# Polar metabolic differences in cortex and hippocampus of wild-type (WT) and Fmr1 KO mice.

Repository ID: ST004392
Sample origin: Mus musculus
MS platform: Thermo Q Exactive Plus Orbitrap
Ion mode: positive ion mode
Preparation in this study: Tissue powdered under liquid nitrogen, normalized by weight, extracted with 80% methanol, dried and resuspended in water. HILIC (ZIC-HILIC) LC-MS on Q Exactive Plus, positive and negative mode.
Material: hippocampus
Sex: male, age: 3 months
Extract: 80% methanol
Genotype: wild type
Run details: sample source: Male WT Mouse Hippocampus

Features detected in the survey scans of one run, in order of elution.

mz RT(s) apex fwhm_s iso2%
123.117 371 1.2e5 16 -
140.126 371 7.5e4 9 -
150.077 372 7.5e5 20 -
239.139 372 4.3e5 72 -
123.081 372 1.1e5 24 -
283.116 372 1.0e5 16 -
114.092 374 7.6e5 159 -
205.118 374 6.3e5 23 -
95.024 374 6.3e5 20 -
148.060 374 5.2e5 22 -
106.050 374 3.6e5 26 -
245.090 374 2.5e5 16 -
205.082 374 2.2e5 24 -
132.089 374 8.0e4 11 -
300.779 374 7.3e4 13 -
129.102 375 9.9e5 10 -
113.048 375 8.0e5 22 -
282.048 375 4.5e5 16 -
416.373 375 2.8e5 107 -
236.149 375 1.7e5 24 -
267.155 375 1.6e5 30 -
110.060 375 1.1e5 29 -
919.490 375 7.8e4 24 -
121.040 377 3.3e5 17 -
193.118 377 2.8e5 19 -
218.114 377 1.4e5 30 -
121.793 377 7.2e4 10 -
112.055 378 5.7e5 20 -
112.054 378 5.1e5 20 -
92.037 378 4.2e5 155 -
487.215 378 2.3e5 16 -
112.059 378 1.7e5 11 -
244.106 378 1.4e5 9 -
591.152 378 1.3e5 11 -
193.134 378 8.8e4 26 -
188.128 379 8.6e5 20 -
455.180 379 4.5e5 24 -
96.045 379 2.9e5 36 -
134.081 379 2.9e5 23 -
348.069 379 1.9e5 37 -
430.122 379 1.7e5 14 -
778.406 379 1.4e5 13 -
658.237 379 9.1e4 14 -
112.076 379 8.0e4 16 -
127.016 381 2.6e5 70 -
261.181 381 1.9e5 37 -
170.970 381 1.7e5 23 -
120.066 381 1.6e5 33 -
144.138 381 1.1e5 52 -
366.139 381 1.1e5 30 -
762.596 381 7.2e4 23 -
232.094 382 3.0e5 17 -
209.056 382 1.1e5 13 -
72.045 382 7.1e4 13 -
111.056 384 1.1e6 17 -
222.097 384 7.4e5 40 -
209.018 384 6.2e5 24 -
160.060 384 5.0e5 20 -
889.177 384 2.8e5 32 -
261.144 384 2.6e5 30 -
304.115 384 2.4e5 14 -
778.342 384 1.9e5 27 -
265.014 384 1.9e5 17 -
217.082 384 7.5e4 14 -
159.100 384 7.1e4 19 -
74.024 385 6.0e5 17 -
191.103 385 3.1e5 27 -
830.033 385 2.7e5 16 -
188.092 385 2.5e5 27 -
334.113 385 1.7e5 24 -
203.103 385 1.4e5 22 -
245.077 385 1.4e5 16 -
146.027 385 1.4e5 33 -
174.076 385 1.1e5 23 -
311.179 385 8.8e4 23 -
187.108 387 6.0e5 33 -
352.123 387 2.4e5 20 -
196.097 387 2.1e5 20 -
316.102 387 1.9e5 26 -
182.048 387 1.9e5 12 -
732.383 387 1.6e5 12 -
732.441 387 1.4e5 26 -
295.129 387 1.4e5 24 -
207.106 387 1.1e5 23 -
173.092 387 1.0e5 13 -
261.200 387 8.7e4 12 -
156.102 387 5.9e4 9 -
216.123 388 8.9e4 20 -
172.170 388 7.4e4 13 -
217.155 389 8.7e5 20 -
126.055 389 7.4e5 29 -
144.982 389 7.4e5 6 -
288.203 389 7.1e5 23 -
215.154 389 5.1e5 6 -
194.048 389 5.0e5 35 -
168.066 389 4.7e5 35 -
778.282 389 4.2e5 6 -
778.156 389 3.9e5 13 -
104.107 389 2.9e5 6 -
118.082 389 2.0e5 20 -
